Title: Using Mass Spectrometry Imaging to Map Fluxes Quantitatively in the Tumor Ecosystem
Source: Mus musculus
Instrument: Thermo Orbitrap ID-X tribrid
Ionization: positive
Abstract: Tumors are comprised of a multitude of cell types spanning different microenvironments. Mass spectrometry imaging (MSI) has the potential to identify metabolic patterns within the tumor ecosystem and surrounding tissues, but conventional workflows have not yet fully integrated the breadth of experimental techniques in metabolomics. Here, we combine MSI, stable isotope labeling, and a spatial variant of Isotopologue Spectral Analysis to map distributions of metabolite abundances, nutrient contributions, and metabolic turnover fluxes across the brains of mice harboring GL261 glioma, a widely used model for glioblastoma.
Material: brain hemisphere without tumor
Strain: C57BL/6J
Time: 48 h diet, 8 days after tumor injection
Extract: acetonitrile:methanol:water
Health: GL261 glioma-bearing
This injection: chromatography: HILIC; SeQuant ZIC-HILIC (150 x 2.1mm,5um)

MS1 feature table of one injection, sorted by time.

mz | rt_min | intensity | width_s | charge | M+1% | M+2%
428.026 | 7.16 | 2.4e4 | 10 | - | - | -
138.091 | 7.16 | 1.7e4 | 21 | - | - | -
203.085 | 7.16 | 1.4e4 | 83 | - | - | -
166.086 | 7.16 | 1.2e4 | 10 | - | - | -
114.091 | 7.16 | 1.1e4 | 10 | - | - | -
481.885 | 7.16 | 1.0e4 | 12 | - | - | -
599.836 | 7.16 | 9.6e3 | 13 | - | - | -
424.065 | 7.16 | 9.2e3 | 8 | - | - | -
175.083 | 7.16 | 8.1e3 | 11 | - | - | -
240.003 | 7.16 | 7.7e3 | 10 | - | - | -
89.060 | 7.16 | 7.4e3 | 12 | - | - | -
433.887 | 7.16 | 7.1e3 | 12 | - | - | -
556.794 | 7.16 | 5.6e3 | 15 | - | - | -
206.154 | 7.16 | 5.2e3 | 40 | - | - | -
519.870 | 7.16 | 5.2e3 | 19 | - | - | -
600.922 | 7.16 | 5.0e3 | 12 | - | - | -
96.044 | 7.16 | 4.7e3 | 45 | - | - | -
697.812 | 7.16 | 4.5e3 | 12 | - | - | -
545.987 | 7.16 | 4.1e3 | 8 | - | - | -
531.864 | 7.16 | 3.7e3 | 8 | - | - | -
158.961 | 7.16 | 3.5e3 | 25 | - | - | -
381.022 | 7.16 | 3.3e3 | 8 | - | - | -
136.062 | 7.19 | 3.9e4 | 87 | - | - | -
164.008 | 7.19 | 2.8e4 | 19 | - | - | -
502.945 | 7.19 | 2.4e4 | 12 | - | - | -
98.984 | 7.19 | 2.3e4 | 12 | - | - | -
438.843 | 7.19 | 1.0e4 | 13 | - | - | -
422.979 | 7.19 | 9.9e3 | 15 | - | - | -
654.771 | 7.19 | 9.6e3 | 12 | - | - | -
215.103 | 7.19 | 9.5e3 | 12 | - | - | -
557.880 | 7.19 | 8.0e3 | 10 | - | - | -
384.150 | 7.19 | 8.0e3 | 12 | - | - | -
337.980 | 7.19 | 7.4e3 | 8 | - | - | -
514.837 | 7.19 | 7.3e3 | 12 | - | - | -
261.985 | 7.19 | 7.1e3 | 10 | - | - | -
655.857 | 7.19 | 6.4e3 | 8 | - | - | -
120.966 | 7.19 | 6.2e3 | 12 | - | - | -
740.854 | 7.19 | 5.0e3 | 10 | - | - | -
353.921 | 7.19 | 4.6e3 | 13 | - | - | -
745.913 | 7.19 | 4.3e3 | 8 | - | - | -
317.990 | 7.19 | 4.1e3 | 13 | - | - | -
578.775 | 7.19 | 3.4e3 | 12 | - | - | -
124.087 | 7.19 | 3.4e3 | 10 | - | - | -
337.893 | 7.19 | 3.4e3 | 12 | - | - | -
252.144 | 7.19 | 2.6e3 | 19 | - | - | -
195.968 | 7.19 | 2.2e3 | 15 | - | - | -
85.040 | 7.19 | 2.2e3 | 36 | - | - | -
569.056 | 7.22 | 3.5e4 | 12 | 1 | 16 | -
247.129 | 7.22 | 1.2e4 | 12 | - | - | -
123.964 | 7.22 | 8.7e3 | 25 | - | - | -
305.027 | 7.22 | 6.6e3 | 13 | - | - | -
232.125 | 7.22 | 5.8e3 | 8 | - | - | -
118.123 | 7.22 | 5.1e3 | 30 | - | - | -
710.075 | 7.22 | 4.1e3 | 8 | - | - | -
343.012 | 7.22 | 3.5e3 | 15 | - | - | -
526.013 | 7.22 | 3.4e3 | 8 | - | - | -
193.143 | 7.22 | 2.4e3 | 19 | - | - | -
335.074 | 7.25 | 2.1e4 | 10 | - | - | -
450.019 | 7.25 | 1.3e4 | 11 | - | - | -
121.086 | 7.25 | 1.3e4 | 13 | - | - | -
358.876 | 7.25 | 1.3e4 | 19 | - | - | -
428.022 | 7.25 | 1.1e4 | 13 | - | - | -
100.076 | 7.25 | 7.4e3 | 13 | - | - | -
567.970 | 7.25 | 5.8e3 | 11 | - | - | -
372.046 | 7.25 | 5.0e3 | 11 | - | - | -
639.124 | 7.25 | 4.6e3 | 10 | - | - | -
282.118 | 7.25 | 3.7e3 | 15 | - | - | -
198.149 | 7.25 | 3.3e3 | 79 | - | - | -
429.032 | 7.25 | 3.1e3 | 11 | - | - | -
338.891 | 7.25 | 2.9e3 | 8 | - | - | -
198.076 | 7.25 | 2.8e3 | 15 | - | - | -
488.003 | 7.25 | 2.7e3 | 8 | - | - | -
190.067 | 7.25 | 2.6e3 | 42 | - | - | -
338.341 | 7.25 | 2.4e3 | 15 | - | - | -
676.752 | 7.25 | 2.2e3 | 12 | - | - | -
112.051 | 7.29 | 3.0e4 | 21 | - | - | -
105.045 | 7.29 | 2.9e4 | 148 | - | - | -
299.970 | 7.29 | 2.4e4 | 23 | - | - | -
97.028 | 7.29 | 1.6e4 | 10 | - | - | -
89.115 | 7.29 | 7.8e3 | 34 | - | - | -
106.052 | 7.29 | 6.9e3 | 27 | - | - | -
476.827 | 7.29 | 6.2e3 | 19 | - | - | -
131.118 | 7.29 | 6.1e3 | 23 | - | - | -
101.071 | 7.29 | 5.9e3 | 21 | - | - | -
283.967 | 7.29 | 2.3e3 | 13 | - | - | -
190.107 | 7.32 | 1.4e4 | 11 | - | - | -
256.928 | 7.32 | 1.2e4 | 27 | - | - | -
401.918 | 7.32 | 1.2e4 | 23 | - | - | -
396.861 | 7.32 | 9.6e3 | 21 | - | - | -
95.060 | 7.32 | 8.5e3 | 13 | - | - | -
253.008 | 7.32 | 7.9e3 | 11 | - | - | -
132.056 | 7.32 | 7.6e3 | 47 | - | - | -
86.096 | 7.32 | 7.4e3 | 21 | - | - | -
88.076 | 7.32 | 5.5e3 | 21 | - | - | -
439.903 | 7.32 | 5.4e3 | 21 | - | - | -
418.843 | 7.32 | 4.4e3 | 13 | - | - | -
221.077 | 7.32 | 3.8e3 | 17 | - | - | -
219.097 | 7.32 | 3.3e3 | 7 | - | - | -
176.103 | 7.32 | 2.7e3 | 13 | - | - | -
108.081 | 7.32 | 2.5e3 | 34 | - | - | -
146.116 | 7.35 | 1.8e4 | 11 | - | - | -
114.091 | 7.35 | 1.2e4 | 9 | - | - | -
278.910 | 7.35 | 1.0e4 | 13 | - | - | -
120.066 | 7.35 | 8.3e3 | 9 | - | - | -
220.004 | 7.35 | 8.2e3 | 15 | - | - | -
132.102 | 7.35 | 7.6e3 | 11 | - | - | -
247.042 | 7.35 | 7.4e3 | 11 | - | - | -
359.937 | 7.35 | 5.4e3 | 11 | - | - | -
130.086 | 7.35 | 5.2e3 | 21 | - | - | -
105.074 | 7.35 | 4.0e3 | 44 | - | - | -
338.876 | 7.35 | 3.9e3 | 17 | - | - | -
179.048 | 7.35 | 3.5e3 | 40 | - | - | -
78.009 | 7.35 | 2.6e3 | 25 | - | - | -
240.925 | 7.35 | 2.2e3 | 13 | - | - | -
338.076 | 7.38 | 4.6e4 | 7 | - | - | -
194.085 | 7.38 | 3.0e4 | 30 | 1 | 11 | -
216.087 | 7.38 | 1.6e4 | 9 | - | - | -
138.091 | 7.38 | 1.6e4 | 8 | - | - | -
148.059 | 7.38 | 1.6e4 | 9 | - | - | -
316.895 | 7.38 | 1.1e4 | 13 | - | - | -
321.952 | 7.38 | 1.1e4 | 17 | - | - | -
308.085 | 7.38 | 1.0e4 | 27 | 1 | 26 | 52
106.050 | 7.38 | 9.7e3 | 13 | - | - | -
219.026 | 7.38 | 9.0e3 | 9 | - | - | -
760.585 | 7.38 | 8.4e3 | 19 | 1 | 48 | -
142.948 | 7.38 | 8.0e3 | 9 | - | - | -
316.904 | 7.38 | 8.0e3 | 25 | - | - | -
198.095 | 7.38 | 7.5e3 | 9 | - | - | -
89.060 | 7.38 | 7.3e3 | 13 | - | - | -
422.123 | 7.38 | 5.0e3 | 9 | - | - | -
261.037 | 7.38 | 4.6e3 | 13 | - | - | -
188.175 | 7.38 | 4.1e3 | 15 | - | - | -
145.050 | 7.38 | 4.0e3 | 8 | - | - | -
182.190 | 7.38 | 3.9e3 | 19 | - | - | -
222.149 | 7.38 | 3.8e3 | 38 | - | - | -
461.885 | 7.38 | 3.7e3 | 17 | - | - | -
788.615 | 7.38 | 3.7e3 | 13 | - | - | -
214.099 | 7.38 | 3.7e3 | 25 | - | - | -
80.024 | 7.38 | 3.3e3 | 69 | - | - | -
127.087 | 7.38 | 3.1e3 | 35 | - | - | -
423.900 | 7.38 | 3.0e3 | 15 | - | - | -
402.056 | 7.38 | 3.0e3 | 7 | - | - | -
115.123 | 7.38 | 2.2e3 | 11 | - | - | -
262.051 | 7.41 | 3.2e4 | 15 | - | - | -
80.049 | 7.41 | 2.5e4 | 123 | - | - | -
283.019 | 7.41 | 1.8e4 | 9 | - | - | -
309.094 | 7.41 | 1.5e4 | 13 | - | - | -
170.092 | 7.41 | 1.2e4 | 9 | - | - | -
116.071 | 7.41 | 8.6e3 | 15 | - | - | -
176.961 | 7.41 | 8.1e3 | 11 | - | - | -
281.030 | 7.41 | 8.0e3 | 8 | - | - | -
243.026 | 7.41 | 7.3e3 | 11 | - | - | -
380.858 | 7.41 | 7.3e3 | 17 | - | - | -
254.939 | 7.41 | 6.3e3 | 13 | - | - | -
123.080 | 7.41 | 6.2e3 | 38 | - | - | -
481.116 | 7.41 | 6.2e3 | 15 | - | - | -
106.086 | 7.41 | 5.6e3 | 17 | - | - | -
319.064 | 7.41 | 5.5e3 | 11 | - | - | -
152.070 | 7.41 | 5.4e3 | 8 | - | - | -
276.144 | 7.41 | 5.3e3 | 92 | - | - | -
356.887 | 7.41 | 5.1e3 | 15 | - | - | -
72.081 | 7.41 | 5.0e3 | 23 | - | - | -
118.086 | 7.41 | 4.8e3 | 48 | - | - | -
82.048 | 7.41 | 4.5e3 | 12 | - | - | -
389.132 | 7.41 | 4.0e3 | 10 | - | - | -
90.021 | 7.41 | 3.6e3 | 56 | - | - | -
365.011 | 7.41 | 3.6e3 | 7 | - | - | -
198.943 | 7.41 | 3.5e3 | 13 | - | - | -
75.010 | 7.41 | 3.2e3 | 19 | - | - | -
234.073 | 7.41 | 2.5e3 | 25 | - | - | -
734.570 | 7.44 | 1.7e4 | 17 | 1 | 47 | -
562.155 | 7.44 | 1.2e4 | 11 | - | - | -
277.053 | 7.44 | 1.2e4 | 11 | - | - | -
731.606 | 7.44 | 8.7e3 | 19 | 1 | 69 | -
93.045 | 7.44 | 8.6e3 | 12 | - | - | -
100.076 | 7.44 | 6.2e3 | 8 | - | - | -
103.075 | 7.44 | 6.1e3 | 15 | - | - | -
111.055 | 7.44 | 5.8e3 | 47 | - | - | -
99.055 | 7.44 | 5.7e3 | 36 | - | - | -
276.921 | 7.44 | 4.3e3 | 17 | - | - | -
241.986 | 7.44 | 3.4e3 | 15 | - | - | -
323.011 | 7.44 | 3.0e3 | 8 | - | - | -
120.081 | 7.44 | 3.0e3 | 29 | - | - | -
162.076 | 7.44 | 2.6e3 | 13 | - | - | -
172.097 | 7.44 | 2.5e3 | 27 | - | - | -
269.107 | 7.44 | 2.2e3 | 17 | - | - | -
74.096 | 7.47 | 7.2e3 | 38 | - | - | -
124.087 | 7.47 | 5.8e3 | 23 | - | - | -
285.121 | 7.47 | 4.2e3 | 29 | - | - | -
507.035 | 7.47 | 3.6e3 | 10 | - | - | -
93.034 | 7.47 | 2.7e3 | 14 | - | - | -
332.185 | 7.47 | 2.3e3 | 15 | - | - | -
346.041 | 7.51 | 2.5e4 | 10 | - | - | -
190.107 | 7.51 | 1.6e4 | 23 | - | - | -
142.948 | 7.51 | 1.4e4 | 16 | - | - | -
469.050 | 7.51 | 1.1e4 | 10 | - | - | -
198.953 | 7.51 | 8.9e3 | 19 | - | - | -
191.066 | 7.51 | 6.7e3 | 10 | - | - | -
522.203 | 7.51 | 5.9e3 | 21 | - | - | -
324.053 | 7.51 | 5.5e3 | 8 | - | - | -
338.886 | 7.51 | 5.3e3 | 27 | - | - | -
133.063 | 7.51 | 4.8e3 | 29 | - | - | -
440.825 | 7.51 | 3.9e3 | 15 | - | - | -
325.113 | 7.51 | 3.8e3 | 23 | - | - | -
185.990 | 7.51 | 3.6e3 | 19 | - | - | -
322.874 | 7.51 | 3.4e3 | 14 | - | - | -
570.251 | 7.51 | 3.2e3 | 8 | - | - | -
204.089 | 7.51 | 2.7e3 | 27 | - | - | -
173.081 | 7.51 | 2.4e3 | 17 | - | - | -
476.161 | 7.51 | 2.2e3 | 17 | - | - | -
300.892 | 7.54 | 9.3e3 | 19 | - | - | -
527.159 | 7.54 | 4.6e3 | 15 | - | - | -
84.081 | 7.54 | 3.7e3 | 21 | - | - | -
399.145 | 7.57 | 4.5e4 | 15 | 1 | 17 | -
79.041 | 7.57 | 3.3e4 | 25 | - | - | -
220.925 | 7.57 | 1.9e4 | 17 | - | - | -
219.005 | 7.57 | 9.7e3 | 12 | - | - | -
170.092 | 7.57 | 8.5e3 | 14 | - | - | -
304.162 | 7.57 | 8.2e3 | 10 | - | - | -
313.030 | 7.57 | 7.2e3 | 8 | - | - | -
273.037 | 7.57 | 7.1e3 | 8 | - | - | -
164.930 | 7.57 | 6.5e3 | 12 | - | - | -
360.858 | 7.57 | 4.1e3 | 17 | - | - | -
262.140 | 7.57 | 3.8e3 | 19 | - | - | -
250.093 | 7.57 | 3.8e3 | 12 | - | - | -
262.907 | 7.57 | 3.7e3 | 19 | - | - | -
108.068 | 7.57 | 3.3e3 | 50 | - | - | -
206.055 | 7.57 | 3.0e3 | 8 | - | - | -
360.868 | 7.57 | 2.8e3 | 35 | - | - | -
144.102 | 7.60 | 4.0e4 | 10 | - | - | -
233.146 | 7.60 | 3.5e4 | 10 | - | - | -
303.048 | 7.60 | 1.2e4 | 10 | - | - | -
144.100 | 7.60 | 7.9e3 | 10 | - | - | -
346.125 | 7.60 | 4.0e3 | 21 | - | - | -
611.026 | 7.64 | 1.1e4 | 10 | - | - | -
223.075 | 7.64 | 1.1e4 | 12 | - | - | -
84.081 | 7.64 | 8.4e3 | 10 | - | - | -
343.040 | 7.64 | 5.5e3 | 8 | - | - | -
276.155 | 7.64 | 5.4e3 | 12 | - | - | -
219.134 | 7.64 | 5.3e3 | 10 | - | - | -
245.023 | 7.64 | 5.2e3 | 10 | - | - | -
138.066 | 7.64 | 3.8e3 | 38 | - | - | -
154.123 | 7.64 | 3.4e3 | 116 | - | - | -
142.086 | 7.64 | 3.1e3 | 29 | - | - | -
131.053 | 7.64 | 3.0e3 | 21 | - | - | -
589.045 | 7.67 | 3.5e4 | 10 | 1 | 15 | -
158.154 | 7.67 | 2.0e4 | 54 | 1 | 16 | -
422.036 | 7.67 | 1.2e4 | 10 | - | - | -
567.063 | 7.67 | 1.2e4 | 10 | - | - | -
240.071 | 7.67 | 9.8e3 | 8 | - | - | -
123.100 | 7.67 | 7.7e3 | 15 | - | - | -
185.077 | 7.67 | 6.9e3 | 14 | - | - | -
188.176 | 7.67 | 6.7e3 | 27 | - | - | -
124.087 | 7.67 | 6.6e3 | 15 | - | - | -
102.055 | 7.67 | 6.2e3 | 12 | - | - | -
426.991 | 7.67 | 5.7e3 | 17 | - | - | -
106.052 | 7.67 | 5.1e3 | 23 | - | - | -
276.196 | 7.67 | 4.8e3 | 70 | - | - | -
128.082 | 7.67 | 4.3e3 | 81 | - | - | -
137.060 | 7.67 | 3.3e3 | 19 | - | - | -
156.075 | 7.70 | 1.7e4 | 12 | - | - | -
145.134 | 7.70 | 1.4e4 | 19 | - | - | -
132.102 | 7.70 | 9.0e3 | 15 | - | - | -
386.038 | 7.70 | 6.5e3 | 8 | - | - | -
170.117 | 7.70 | 5.3e3 | 31 | - | - | -
203.139 | 7.70 | 5.2e3 | 100 | - | - | -
91.054 | 7.70 | 4.3e3 | 19 | - | - | -
270.148 | 7.70 | 3.4e3 | 52 | - | - | -
232.140 | 7.70 | 3.1e3 | 12 | - | - | -
123.055 | 7.73 | 3.3e4 | 155 | - | - | -
749.105 | 7.73 | 2.5e4 | 8 | - | - | -
138.091 | 7.73 | 1.7e4 | 23 | - | - | -
402.021 | 7.73 | 1.3e4 | 10 | - | - | -
540.029 | 7.73 | 1.2e4 | 10 | - | - | -
506.006 | 7.73 | 9.8e3 | 12 | - | - | -
106.086 | 7.73 | 8.5e3 | 14 | - | - | -
408.107 | 7.73 | 7.2e3 | 10 | - | - | -
100.076 | 7.73 | 7.0e3 | 15 | - | - | -
111.055 | 7.73 | 6.3e3 | 14 | - | - | -
153.041 | 7.73 | 4.9e3 | 10 | - | - | -
486.006 | 7.73 | 4.4e3 | 10 | - | - | -
581.985 | 7.73 | 4.3e3 | 10 | - | - | -
290.146 | 7.73 | 4.0e3 | 8 | - | - | -
124.039 | 7.73 | 3.6e3 | 58 | - | - | -
387.043 | 7.73 | 2.9e3 | 8 | - | - | -
400.244 | 7.73 | 2.3e3 | 29 | - | - | -
442.042 | 7.76 | 3.9e4 | 10 | - | - | -
408.029 | 7.76 | 2.8e4 | 12 | - | - | -
364.055 | 7.76 | 2.3e4 | 10 | - | - | -
464.025 | 7.76 | 2.0e4 | 12 | - | - | -
268.104 | 7.76 | 2.0e4 | 68 | - | - | -
427.095 | 7.76 | 1.6e4 | 12 | - | - | -
95.060 | 7.76 | 1.2e4 | 27 | - | - | -
114.091 | 7.76 | 1.2e4 | 25 | - | - | -
152.054 | 7.76 | 1.0e4 | 10 | - | - | -
543.991 | 7.76 | 8.5e3 | 10 | - | - | -
522.009 | 7.76 | 8.4e3 | 12 | - | - | -
562.011 | 7.76 | 8.1e3 | 10 | - | - | -
120.066 | 7.76 | 7.2e3 | 41 | - | - | -
575.153 | 7.76 | 6.0e3 | 8 | - | - | -
430.011 | 7.76 | 5.8e3 | 10 | - | - | -
116.071 | 7.76 | 5.7e3 | 15 | - | - | -
86.096 | 7.76 | 5.6e3 | 17 | - | - | -
132.055 | 7.76 | 5.4e3 | 8 | - | - | -
151.061 | 7.76 | 5.2e3 | 23 | - | - | -
665.583 | 7.76 | 5.2e3 | 33 | - | - | -
172.116 | 7.76 | 5.0e3 | 25 | - | - | -
424.003 | 7.76 | 4.9e3 | 10 | - | - | -
565.973 | 7.76 | 4.8e3 | 10 | - | - | -
125.107 | 7.76 | 4.2e3 | 79 | - | - | -
126.066 | 7.76 | 4.2e3 | 14 | - | - | -
107.060 | 7.76 | 3.9e3 | 17 | - | - | -
198.124 | 7.76 | 3.8e3 | 56 | - | - | -
189.123 | 7.76 | 3.3e3 | 37 | - | - | -
275.037 | 7.76 | 2.9e3 | 25 | - | - | -
113.034 | 7.76 | 2.5e3 | 42 | - | - | -
80.037 | 7.76 | 2.3e3 | 25 | - | - | -
147.984 | 7.76 | 2.2e3 | 23 | - | - | -
127.073 | 7.80 | 4.3e4 | 335 | - | - | -
173.477 | 7.80 | 1.6e4 | 31 | - | - | -
128.953 | 7.80 | 1.1e4 | 17 | - | - | -
538.084 | 7.80 | 1.0e4 | 6 | - | - | -
89.115 | 7.80 | 7.7e3 | 25 | - | - | -
152.071 | 7.80 | 7.2e3 | 29 | - | - | -
115.087 | 7.80 | 6.3e3 | 21 | - | - | -
250.051 | 7.80 | 5.4e3 | 33 | - | - | -
91.054 | 7.80 | 5.3e3 | 31 | - | - | -
118.065 | 7.80 | 5.2e3 | 15 | - | - | -
72.081 | 7.80 | 5.2e3 | 23 | - | - | -
258.144 | 7.80 | 2.9e3 | 14 | - | - | -
148.080 | 7.80 | 2.9e3 | 14 | - | - | -
684.255 | 7.80 | 2.4e3 | 17 | - | - | -
110.070 | 7.83 | 1.7e4 | 19 | 1 | 11 | -
106.086 | 7.83 | 1.1e4 | 19 | - | - | -
298.903 | 7.83 | 4.3e3 | 33 | - | - | -
618.074 | 7.83 | 3.4e3 | 17 | - | - | -
116.071 | 7.86 | 6.2e3 | 8 | - | - | -
279.155 | 7.86 | 2.7e3 | 10 | - | - | -
283.019 | 7.89 | 5.0e4 | 10 | 1 | 6 | -
92.036 | 7.89 | 1.8e4 | 29 | - | - | -
243.074 | 7.89 | 1.2e4 | 14 | - | - | -
114.091 | 7.89 | 1.0e4 | 12 | - | - | -
278.125 | 7.89 | 6.9e3 | 16 | - | - | -
188.176 | 7.89 | 6.7e3 | 21 | - | - | -
171.149 | 7.89 | 5.8e3 | 93 | - | - | -
375.115 | 7.89 | 5.6e3 | 8 | - | - | -
242.907 | 7.89 | 4.8e3 | 35 | - | - | -
382.978 | 7.89 | 4.7e3 | 14 | - | - | -
330.073 | 7.89 | 4.2e3 | 44 | - | - | -
97.991 | 7.89 | 3.8e3 | 42 | - | - | -
213.070 | 7.89 | 3.6e3 | 25 | - | - | -
239.135 | 7.89 | 3.3e3 | 52 | - | - | -
176.961 | 7.89 | 3.3e3 | 52 | - | - | -
116.002 | 7.89 | 3.2e3 | 31 | - | - | -
365.207 | 7.89 | 2.3e3 | 25 | - | - | -
299.085 | 7.93 | 4.0e4 | 10 | - | - | -
234.077 | 7.93 | 3.0e4 | 50 | - | - | -
213.073 | 7.93 | 2.8e4 | 48 | - | - | -
709.792 | 7.93 | 1.6e4 | 16 | - | - | -
305.001 | 7.93 | 1.6e4 | 12 | - | - | -
145.134 | 7.93 | 1.2e4 | 10 | - | - | -
360.996 | 7.93 | 1.2e4 | 10 | - | - | -
339.014 | 7.93 | 9.2e3 | 16 | - | - | -
260.076 | 7.93 | 8.9e3 | 10 | - | - | -
321.067 | 7.93 | 8.9e3 | 10 | - | - | -
828.424 | 7.93 | 7.8e3 | 16 | - | - | -
303.032 | 7.93 | 7.4e3 | 10 | - | - | -
123.080 | 7.93 | 7.2e3 | 8 | - | - | -
265.056 | 7.93 | 6.9e3 | 14 | - | - | -
261.121 | 7.93 | 5.4e3 | 46 | - | - | -
278.063 | 7.93 | 4.9e3 | 8 | - | - | -
199.180 | 7.93 | 4.4e3 | 21 | - | - | -
113.107 | 7.93 | 4.2e3 | 19 | - | - | -
277.090 | 7.93 | 3.9e3 | 27 | - | - | -
225.016 | 7.93 | 3.6e3 | 8 | - | - | -
244.190 | 7.93 | 2.3e3 | 14 | - | - | -
709.935 | 7.96 | 2.7e4 | 10 | - | - | -
138.091 | 7.96 | 1.8e4 | 66 | - | - | -
263.087 | 7.96 | 1.5e4 | 10 | - | - | -
710.078 | 7.96 | 1.5e4 | 23 | - | - | -
621.319 | 7.96 | 8.8e3 | 27 | - | - | -
710.364 | 7.96 | 7.8e3 | 27 | - | - | -
551.967 | 7.96 | 7.5e3 | 10 | - | - | -
90.055 | 7.96 | 7.4e3 | 10 | - | - | -
567.970 | 7.96 | 7.4e3 | 10 | - | - | -
589.952 | 7.96 | 6.5e3 | 10 | - | - | -
189.123 | 7.96 | 3.4e3 | 23 | - | - | -
139.123 | 7.96 | 3.3e3 | 25 | - | - | -
529.985 | 7.99 | 3.1e4 | 10 | 1 | 10 | -
128.954 | 7.99 | 2.3e4 | 14 | - | - | -
170.092 | 7.99 | 1.5e4 | 21 | - | - | -
710.221 | 7.99 | 1.4e4 | 16 | - | - | -
744.083 | 7.99 | 1.4e4 | 10 | 1 | 29 | -
828.090 | 7.99 | 1.4e4 | 17 | - | - | -
529.972 | 7.99 | 1.0e4 | 14 | - | - | -
142.948 | 7.99 | 9.0e3 | 12 | - | - | -
164.930 | 7.99 | 8.8e3 | 21 | - | - | -
111.055 | 7.99 | 7.6e3 | 16 | - | - | -
132.102 | 7.99 | 6.9e3 | 16 | - | - | -
100.076 | 7.99 | 6.7e3 | 16 | - | - | -
